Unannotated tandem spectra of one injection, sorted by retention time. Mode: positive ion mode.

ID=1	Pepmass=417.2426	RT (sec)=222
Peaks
(89.0599 96), (90.0648 11)
(102.0667 17), (105.0326 10)
(107.0503 11), (110.0701 9)
(120.0831 10), (124.0814 13)
(133.0869 100), (144.0767 23)
(149.0576 11), (159.0923 16)
(177.1139 37), (178.1177 12)
(180.1019 36), (207.1178 11)
(215.0291 10), (220.1332 27)
(221.1398 11), (233.0815 38)
(247.0855 14), (259.1279 9)
(267.0509 9), (285.0631 12)
(293.1527 25), (295.0526 10)
(323.0811 11), (369.0905 10)
$$$$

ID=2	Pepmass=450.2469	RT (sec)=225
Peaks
(89.0601 8), (120.0818 1)
(133.0870 10), (144.0791 3)
(166.0904 2), (177.1123 7)
(180.1033 2), (196.0891 1)
(207.0547 2), (218.1017 2)
(221.1385 2), (233.0730 2)
(240.1122 2), (251.0805 3)
(262.1278 3), (277.0980 3)
(321.1223 1), (331.1720 1)
(403.2157 1), (419.2272 1)
(425.2263 3), (425.7272 2)
(435.2144 1), (447.2375 24)
(447.7395 19), (448.2360 4)
(448.7430 2), (450.2470 100)
$$$$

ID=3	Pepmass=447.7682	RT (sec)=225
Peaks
(89.0601 77), (131.0698 8)
(133.0871 100), (144.0779 34)
(163.0303 10), (166.0910 8)
(174.0718 10), (177.1146 47)
(180.1030 31), (196.0883 17)
(207.0538 19), (218.1023 18)
(221.1365 16), (227.1054 8)
(233.0745 30), (240.1137 16)
(243.1195 8), (251.0813 24)
(262.1255 11), (277.0984 29)
(290.1078 18), (303.1151 12)
(306.1573 9), (321.1236 16)
(387.2106 15), (409.1716 11)
(425.2237 21), (445.2332 12)
$$$$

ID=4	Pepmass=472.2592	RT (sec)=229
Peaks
(89.0597 7), (133.0868 9)
(144.0785 3), (177.1145 5)
(180.1034 10), (221.1416 3)
(277.0975 3), (344.1730 3)
(345.1775 6), (346.1831 3)
(347.1746 4), (373.0649 3)
(375.0783 3), (387.0762 6)
(393.0874 2), (403.1101 4)
(405.0863 5), (413.1238 2)
(429.0880 21), (430.0925 5)
(435.1029 4), (447.0981 84)
(448.1013 20), (465.1093 7)
(469.2498 18), (469.7529 11)
(470.2565 6), (472.2601 100)
$$$$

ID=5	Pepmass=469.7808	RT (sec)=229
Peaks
(89.0597 7), (110.0713 4)
(133.0868 10), (156.0779 6)
(177.1123 5), (180.1029 10)
(261.1120 3), (271.1438 3)
(285.1624 4), (343.1662 9)
(344.1750 64), (345.1782 14)
(347.1755 3), (371.0823 3)
(375.0792 4), (387.0823 6)
(389.0952 4), (403.1124 3)
(405.0864 5), (429.0884 25)
(430.0886 5), (432.0722 3)
(447.0978 100), (448.1023 22)
(449.1066 6), (465.1082 7)
(467.2652 5), (468.2549 9)
$$$$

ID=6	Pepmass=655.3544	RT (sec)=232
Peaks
(89.0602 5), (133.0864 5)
(137.0602 1), (177.0556 1)
(177.1142 2), (180.1015 6)
(199.0975 1), (217.1061 1)
(261.1333 2), (267.1715 2)
(305.1602 4), (311.0840 2)
(333.0668 2), (337.1070 15)
(338.1106 14), (339.1134 3)
(349.1822 3), (393.2130 3)
(437.2407 4), (438.2418 1)
(481.2612 3), (525.2925 1)
(569.3187 1), (652.3476 29)
(652.8492 19), (653.3460 9)
(653.8459 3), (655.3549 100)
$$$$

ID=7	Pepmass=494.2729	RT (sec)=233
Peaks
(89.0591 5), (120.0807 9)
(124.0785 8), (126.0901 7)
(133.0869 14), (149.1054 6)
(166.0892 8), (180.1031 97)
(181.1070 17), (187.1472 8)
(221.1355 8), (237.1294 9)
(251.0829 8), (303.1666 8)
(333.0632 12), (337.1039 14)
(368.1673 5), (377.1450 8)
(385.0493 7), (433.2014 6)
(435.2304 6), (474.3589 45)
(475.3640 23), (491.2588 22)
(491.7673 10), (492.2564 10)
(492.2963 8), (494.2755 100)
$$$$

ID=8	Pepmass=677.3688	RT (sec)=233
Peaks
(89.0596 4), (133.0867 5)
(177.1146 2), (180.1039 4)
(217.1039 1), (261.1313 2)
(287.1519 1), (305.1587 3)
(333.0649 15), (334.0704 2)
(337.1070 13), (338.1101 2)
(349.1834 3), (365.1379 50)
(366.1418 11), (367.1418 2)
(367.2084 2), (393.2119 3)
(437.2355 5), (481.2620 4)
(525.2922 3), (652.3511 2)
(674.3600 35), (674.8617 20)
(675.3073 2), (675.3633 11)
(675.8652 3), (677.3685 100)
$$$$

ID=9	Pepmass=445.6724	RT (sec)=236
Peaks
(83.0882 4), (86.0968 4)
(120.0804 3), (126.0937 7)
(138.0957 5), (162.0902 3)
(169.1068 4), (180.1025 100)
(181.1066 11), (233.0820 24)
(241.0821 4), (247.0901 4)
(253.1205 4), (254.0660 4)
(259.0883 12), (277.0975 5)
(290.1076 7), (292.1199 4)
(300.1292 4), (315.1058 3)
(367.1767 5), (377.1465 7)
(385.1850 4), (401.1823 4)
(412.2151 4), (418.1608 3)
(443.0652 4), (443.2577 8)
$$$$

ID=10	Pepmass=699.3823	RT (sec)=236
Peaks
(87.0457 1), (89.0601 4)
(133.0862 6), (136.0765 1)
(144.0796 1), (177.1120 2)
(180.1035 9), (217.1082 1)
(243.1246 1), (261.1328 2)
(303.1694 1), (305.1566 2)
(331.1755 1), (337.1057 1)
(349.1847 4), (393.2110 3)
(394.2114 1), (437.2375 5)
(438.2372 1), (481.2645 5)
(482.2699 1), (525.2864 3)
(569.3214 2), (696.3740 29)
(696.8751 21), (697.3760 10)
(697.8776 3), (699.3815 100)
$$$$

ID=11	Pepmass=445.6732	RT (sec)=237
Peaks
(83.0863 4), (120.0815 4)
(136.0773 5), (137.0588 8)
(138.0929 5), (156.0787 5)
(164.0731 5), (166.0857 6)
(180.1032 100), (181.1068 10)
(233.0812 26), (241.0751 6)
(259.0829 10), (275.0712 4)
(277.0959 11), (281.1540 4)
(290.1089 6), (297.1422 5)
(301.1537 7), (302.0963 4)
(365.1658 5), (383.1823 5)
(443.0793 4), (443.1620 4)
(443.1906 4), (443.2614 6)
(443.3340 5), (444.1727 5)
$$$$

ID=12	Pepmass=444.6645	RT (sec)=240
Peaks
(95.0859 5), (107.0493 4)
(107.0816 4), (124.0764 6)
(128.0705 8), (145.0291 16)
(146.0310 4), (149.0582 4)
(166.0890 8), (177.0548 34)
(178.0596 18), (179.0624 6)
(180.1034 69), (181.1038 8)
(233.0806 28), (234.0818 4)
(265.1612 4), (290.1099 4)
(303.1718 4), (315.1414 4)
(329.1289 5), (385.1911 8)
(389.1693 4), (428.3203 8)
(430.3334 100), (431.3036 5)
(431.3399 17), (442.2293 4)
$$$$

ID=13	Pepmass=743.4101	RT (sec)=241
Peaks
(89.0606 6), (111.0450 1)
(133.0875 9), (177.1132 3)
(180.1028 6), (181.1052 1)
(217.1080 1), (221.1394 1)
(261.1313 2), (265.1393 1)
(303.1741 2), (305.1573 3)
(349.1857 4), (393.2122 5)
(437.2390 6), (438.2475 2)
(481.2643 6), (482.2738 2)
(525.2932 6), (569.3210 3)
(570.3256 1), (613.3356 2)
(614.3527 1), (740.4005 25)
(740.9011 20), (741.4060 9)
(741.9004 3), (743.4099 100)
$$$$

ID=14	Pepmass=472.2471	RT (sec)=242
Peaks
(124.0757 4), (168.0663 8)
(180.1033 100), (181.1068 12)
(303.1729 18), (304.1749 5)
(347.1620 16), (348.1635 4)
$$$$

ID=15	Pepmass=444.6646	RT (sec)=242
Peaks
(126.0928 4), (128.0713 9)
(140.1069 3), (145.0293 7)
(147.1161 4), (149.0598 4)
(177.0564 16), (178.0585 14)
(179.0644 4), (180.1028 51)
(181.1029 11), (233.0786 23)
(234.0804 5), (253.1882 4)
(273.2226 3), (274.1622 4)
(303.1783 4), (324.1545 4)
(383.1792 4), (389.1711 4)
(398.3444 11), (399.3536 5)
(428.3141 4), (430.3328 100)
(431.3414 13), (442.2503 5)
(442.2911 4), (443.0667 4)
$$$$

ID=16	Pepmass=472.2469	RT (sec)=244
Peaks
(124.0763 5), (168.0670 6)
(180.1033 100), (181.1071 12)
(303.1727 15), (304.1764 3)
(347.1623 20), (348.1650 5)
$$$$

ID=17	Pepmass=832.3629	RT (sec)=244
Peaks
(180.1036 100), (181.1069 12)
(303.1727 34), (304.1759 8)
(305.1882 11), (306.1916 2)
(403.0987 7), (528.1833 9)
(529.1876 3), (530.1986 10)
(531.1997 3)
$$$$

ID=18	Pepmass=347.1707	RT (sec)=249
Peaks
(83.0863 49), (84.0873 12)
(107.0471 11), (126.0918 100)
(180.1025 12), (200.0602 13)
(206.0506 10), (207.1018 11)
(222.1168 12), (224.0613 34)
(236.0639 20), (242.0725 45)
(254.0720 38), (269.0873 9)
(272.0807 25), (323.1087 17)
(326.1599 25), (339.1410 15)
(341.1169 26)
$$$$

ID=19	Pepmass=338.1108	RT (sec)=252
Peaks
(137.0605 15), (179.0062 17)
(180.1053 22), (215.0235 14)
(258.9676 16), (281.0588 13)
(294.9214 22), (299.1226 12)
(315.1248 13), (336.1914 38)
(336.2582 45), (338.1104 100)
$$$$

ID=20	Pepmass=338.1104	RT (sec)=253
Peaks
(137.0597 12), (138.0654 11)
(145.1021 14), (180.1044 21)
(181.0830 12), (224.0889 14)
(247.0861 11), (258.9651 15)
(265.0945 13), (274.2175 36)
(276.9808 13), (292.2302 24)
(294.9210 13), (312.9262 15)
(336.1884 52), (336.2581 91)
(338.1096 100)
$$$$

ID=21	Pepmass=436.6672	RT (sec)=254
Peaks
(107.0887 3), (120.0807 4)
(121.0897 5), (123.0439 4)
(124.0779 3), (126.0905 3)
(137.0609 3), (138.0933 4)
(157.1053 3), (161.0605 3)
(162.0936 4), (167.0735 3)
(180.1032 100), (181.1069 10)
(209.0822 3), (212.1183 3)
(237.0558 3), (242.0724 6)
(247.0908 3), (255.0647 3)
(295.1294 3), (303.1728 4)
(349.1477 4), (367.1579 3)
(416.2542 4), (434.2446 4)
(434.2879 6), (435.1320 3)
$$$$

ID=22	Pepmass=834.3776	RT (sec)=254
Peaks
(180.1035 100), (181.1068 12)
(303.1728 12), (304.1759 2)
(305.1882 12), (306.1923 3)
(530.1989 18), (531.2014 5)
$$$$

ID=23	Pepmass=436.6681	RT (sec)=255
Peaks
(120.0810 6), (121.0901 4)
(126.0922 3), (137.0630 4)
(159.1192 2), (180.1035 100)
(181.1075 8), (224.0613 3)
(242.0747 3), (255.0661 3)
(301.1526 2), (349.1492 3)
(417.0949 2), (419.0621 2)
(434.2133 3), (434.2793 5)
$$$$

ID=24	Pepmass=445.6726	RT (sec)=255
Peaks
(120.0806 3), (126.0907 3)
(128.0721 8), (134.1006 2)
(137.0623 3), (138.0920 5)
(162.0928 3), (168.1069 3)
(180.1040 100), (181.1065 11)
(219.0448 2), (233.0818 10)
(255.0672 5), (327.1122 2)
(349.1437 2), (351.0778 2)
(352.0895 3), (362.1465 2)
(428.3176 8), (429.3233 3)
(430.3336 46), (431.3391 8)
(443.0614 5), (443.2589 3)
(443.3402 2)
$$$$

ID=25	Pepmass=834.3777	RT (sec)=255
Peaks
(180.1035 100), (181.1066 12)
(303.1726 2), (305.1883 13)
(306.1921 3), (530.1992 19)
(531.2014 6)
$$$$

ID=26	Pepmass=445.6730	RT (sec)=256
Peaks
(105.0700 3), (110.1004 3)
(121.0901 3), (123.0812 2)
(126.0936 4), (128.0723 11)
(137.0635 5), (138.0903 6)
(159.1194 2), (162.0926 3)
(180.1035 100), (181.1068 11)
(182.1174 3), (233.0812 13)
(237.0565 3), (255.0650 5)
(323.1815 2), (367.1635 3)
(383.0929 3), (389.1749 2)
(428.3239 6), (430.3322 66)
(431.3383 13), (443.0613 5)
(443.1812 3), (443.2676 3)
(443.3389 4), (444.1686 3)
$$$$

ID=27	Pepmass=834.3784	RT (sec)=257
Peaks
(180.1036 100), (181.1067 12)
(305.1887 12), (306.1926 2)
(530.1989 17), (531.2024 5)
$$$$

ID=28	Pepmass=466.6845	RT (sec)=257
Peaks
(107.0864 2), (121.0927 2)
(126.0921 4), (138.0907 3)
(161.0590 2), (180.1038 100)
(181.1073 13), (209.1342 3)
(237.0582 2), (242.0729 2)
(251.1810 3), (255.0697 5)
(270.1945 2), (296.1707 4)
(345.1488 19), (349.1455 3)
(367.1522 5), (443.0610 11)
(444.0657 5), (461.0724 17)
(462.0761 5), (463.0658 2)
(464.2716 6)
$$$$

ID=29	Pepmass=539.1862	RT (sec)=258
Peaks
(120.0828 3), (126.0915 2)
(138.0920 3), (180.1035 100)
(181.1055 11), (219.1393 2)
(337.1116 6), (338.1120 2)
(536.2924 4), (537.2589 3)
(537.3405 13)
$$$$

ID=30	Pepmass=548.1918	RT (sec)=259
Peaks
(120.0820 3), (124.0751 2)
(126.0942 3), (138.0938 2)
(166.0890 2), (177.0569 3)
(180.0642 2), (180.1034 100)
(181.1047 14), (206.1150 2)
(233.0786 9), (272.1544 3)
(297.1655 2), (298.1694 7)
(303.1783 4), (335.1851 4)
(337.1069 78), (338.1121 18)
(339.1090 2), (343.0883 2)
(420.2295 2), (421.2393 5)
(422.2504 4), (428.2837 3)
(545.2659 3), (545.3465 10)
(546.2633 2), (546.3384 6)
$$$$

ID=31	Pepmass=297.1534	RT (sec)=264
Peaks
(93.0679 11), (98.0954 25)
(98.9862 10), (105.0342 17)
(121.1004 11), (136.9227 60)
(141.0255 11), (149.0557 10)
(154.9344 100), (155.0381 12)
(157.0993 12), (172.9440 81)
(179.0023 18), (190.9545 73)
(195.9623 11), (197.0122 16)
(202.0539 10), (208.9665 16)
(215.0256 30), (217.0787 15)
(229.0721 10), (233.9674 27)
(237.0792 19), (250.9437 14)
(258.9653 25), (273.1026 28)
$$$$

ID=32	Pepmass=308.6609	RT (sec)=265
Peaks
(98.0972 22), (98.9881 30)
(109.0658 9), (116.9971 28)
(135.0087 42), (136.9223 60)
(153.0203 12), (154.9331 100)
(156.9305 10), (172.9444 64)
(181.1097 12), (182.1157 12)
(190.9558 84), (213.9741 32)
(214.9651 12), (232.9769 35)
$$$$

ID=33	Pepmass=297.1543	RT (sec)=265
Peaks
(98.0964 39), (98.9768 10)
(131.0848 12), (133.0993 13)
(136.9237 68), (154.9345 68)
(157.1051 14), (163.0803 13)
(172.9447 88), (178.9988 13)
(190.9562 100), (195.1051 10)
(197.0132 20), (201.0551 10)
(208.9626 28), (213.9715 17)
(215.0233 36), (229.0407 12)
(233.9679 26), (250.9418 14)
(258.9643 28), (260.9629 15)
(276.9733 10)
$$$$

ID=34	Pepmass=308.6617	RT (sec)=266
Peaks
(98.0965 25), (98.9875 32)
(105.0716 16), (107.0857 29)
(116.9990 21), (135.0090 23)
(136.9244 32), (149.0720 17)
(154.9357 79), (161.0822 18)
(172.9443 100), (174.9454 16)
(190.9537 54), (198.0978 17)
(214.9673 22), (215.0250 31)
(229.0322 24), (232.9666 20)
(241.1104 16), (269.1076 16)
(307.1568 27)
$$$$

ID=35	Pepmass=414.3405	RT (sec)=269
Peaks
(120.0817 3), (131.0872 2)
(136.1122 2), (137.0721 2)
(149.0618 2), (149.1379 2)
(169.1039 3), (180.1056 3)
(205.1347 2), (206.1400 2)
(233.0973 3), (233.1315 2)
(243.1443 2), (295.0553 2)
(367.1812 3), (370.8787 3)
(388.9092 2), (411.3137 2)
(412.3233 9), (414.3394 100)
$$$$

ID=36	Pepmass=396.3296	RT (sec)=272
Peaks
(107.0490 9), (108.0779 8)
(149.0619 6), (159.1244 5)
(168.1047 23), (180.1014 5)
(185.1325 5), (215.0221 5)
(261.1115 6), (274.1468 4)
(295.1293 4), (337.1091 15)
(349.1771 4), (394.2008 5)
(396.3318 100)
$$$$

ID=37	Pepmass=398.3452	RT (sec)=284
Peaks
(98.0969 1), (396.3295 12)
(398.3454 100)
$$$$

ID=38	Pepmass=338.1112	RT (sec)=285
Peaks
(179.0020 12), (215.0251 16)
(233.0738 11), (258.9642 14)
(294.9231 26), (312.9296 30)
(338.1089 100)
$$$$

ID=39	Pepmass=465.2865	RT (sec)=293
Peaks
(109.1002 7), (119.0869 6)
(133.1036 9), (151.0775 6)
(157.1051 7), (173.1344 6)
(180.1021 20), (242.1359 6)
(271.2143 5), (383.1755 5)
(447.2721 9), (462.2553 10)
(463.2737 53), (465.2868 100)
$$$$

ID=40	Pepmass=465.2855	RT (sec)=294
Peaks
(91.0547 5), (131.0852 8)
(174.0933 5), (180.1066 10)
(199.1485 5), (271.1696 5)
(325.1696 5), (445.2554 5)
(463.2709 34), (465.2850 100)
$$$$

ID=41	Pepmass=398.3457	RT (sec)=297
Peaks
(98.0977 1), (337.1059 1)
(396.3286 1), (398.3459 100)
$$$$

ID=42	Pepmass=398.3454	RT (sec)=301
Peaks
(98.0970 1), (337.1083 1)
(396.3293 6), (398.3453 100)
$$$$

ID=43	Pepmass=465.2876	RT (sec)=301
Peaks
(135.0858 5), (135.1200 6)
(145.1025 8), (147.1204 6)
(161.1383 10), (173.1370 6)
(179.1071 6), (180.1047 14)
(205.1263 6), (295.1420 7)
(417.2086 6), (445.2765 7)
(462.2656 7), (463.2676 32)
(465.2864 100)
$$$$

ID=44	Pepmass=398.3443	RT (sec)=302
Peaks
(98.0962 1), (105.0349 2)
(119.0883 1), (149.0613 3)
(179.0039 2), (197.0119 2)
(215.0250 3), (285.0742 1)
(330.8931 1), (335.1889 1)
(337.1070 7), (396.3287 11)
(398.3451 100)
$$$$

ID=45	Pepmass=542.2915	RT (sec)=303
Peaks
(83.0883 4), (109.1035 3)
(124.1247 4), (140.1073 5)
(149.1360 3), (162.1139 100)
(163.1184 17), (232.9766 3)
(233.0812 7), (287.1778 6)
(313.1364 3), (337.1080 35)
(339.1756 3), (381.1927 3)
(481.2505 11), (483.2192 8)
(499.2664 4), (539.3136 7)
$$$$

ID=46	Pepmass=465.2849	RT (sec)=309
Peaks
(117.0711 5), (119.0866 8)
(121.1017 6), (129.0667 6)
(131.0859 5), (149.1322 6)
(159.0890 6), (180.1040 5)
(235.1475 6), (332.8898 7)
(447.2760 5), (462.2672 6)
(462.3303 10), (463.2709 24)
(465.2873 100)
$$$$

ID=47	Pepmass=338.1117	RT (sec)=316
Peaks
(105.0698 11), (138.0915 11)
(180.1046 100), (181.1094 21)
(215.0284 20), (222.0454 20)
(224.0629 18), (240.0572 22)
(242.0699 23), (258.9648 13)
(276.9039 12), (312.9361 13)
(336.1937 19), (338.1124 91)
$$$$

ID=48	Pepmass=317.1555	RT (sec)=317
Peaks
(105.0345 41), (106.0384 3)
(120.0826 3), (124.0770 6)
(138.0957 3), (149.0614 100)
(150.0648 9), (151.0667 3)
(180.1037 42), (181.1064 5)
(196.0658 4), (204.0363 2)
(206.0490 4), (214.0780 3)
(222.0458 4), (224.0634 8)
(240.0589 11), (242.0741 8)
(250.9456 3), (258.0690 3)
$$$$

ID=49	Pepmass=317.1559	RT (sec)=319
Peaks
(105.0344 31), (120.0825 6)
(121.0906 7), (124.0772 6)
(136.1131 3), (138.0929 7)
(149.0619 65), (150.0653 5)
(162.0941 3), (178.0560 5)
(180.1038 100), (181.1079 12)
(196.0661 3), (204.0366 5)
(206.0515 7), (214.0775 2)
(222.0470 14), (224.0615 19)
(225.0638 2), (240.0578 27)
(241.0615 3), (242.0725 19)
(243.0764 3), (258.0668 12)
$$$$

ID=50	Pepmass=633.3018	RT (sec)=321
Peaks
(180.1034 31), (224.0623 5)
(303.1710 5), (329.1222 16)
(331.1374 13), (337.1064 6)
(347.1338 63), (348.1376 11)
(349.1470 55), (350.1500 10)
(359.1333 11), (365.1424 82)
(366.1451 18), (367.1580 100)
(368.1599 19), (377.1453 11)
(385.1490 14), (401.1441 14)
(454.2062 30), (455.2090 9)
(456.2216 20), (508.2182 35)
(509.2209 11), (510.2312 42)
(511.2368 11), (619.3159 5)
(631.2849 18), (633.3027 92)
$$$$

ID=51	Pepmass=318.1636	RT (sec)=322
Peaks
(105.0355 3), (120.0825 5)
(121.0895 5), (124.0768 2)
(136.1129 2), (138.0928 7)
(149.0625 6), (150.0656 3)
(162.0925 3), (180.1038 100)
(181.1076 9), (196.0658 3)
(204.0354 3), (206.0513 16)
(207.0535 2), (214.0770 3)
(222.0469 8), (224.0629 29)
(225.0676 2), (240.0578 9)
(242.0730 35), (243.0764 4)
(258.0681 6)
$$$$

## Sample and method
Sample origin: Homo sapiens
MS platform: impact
Preparation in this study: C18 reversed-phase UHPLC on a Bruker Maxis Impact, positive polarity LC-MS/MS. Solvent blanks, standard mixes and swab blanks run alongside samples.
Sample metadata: material: Urine; method: C18 RP-UHPLC, positive mode, Bruker Maxis Impact
Study: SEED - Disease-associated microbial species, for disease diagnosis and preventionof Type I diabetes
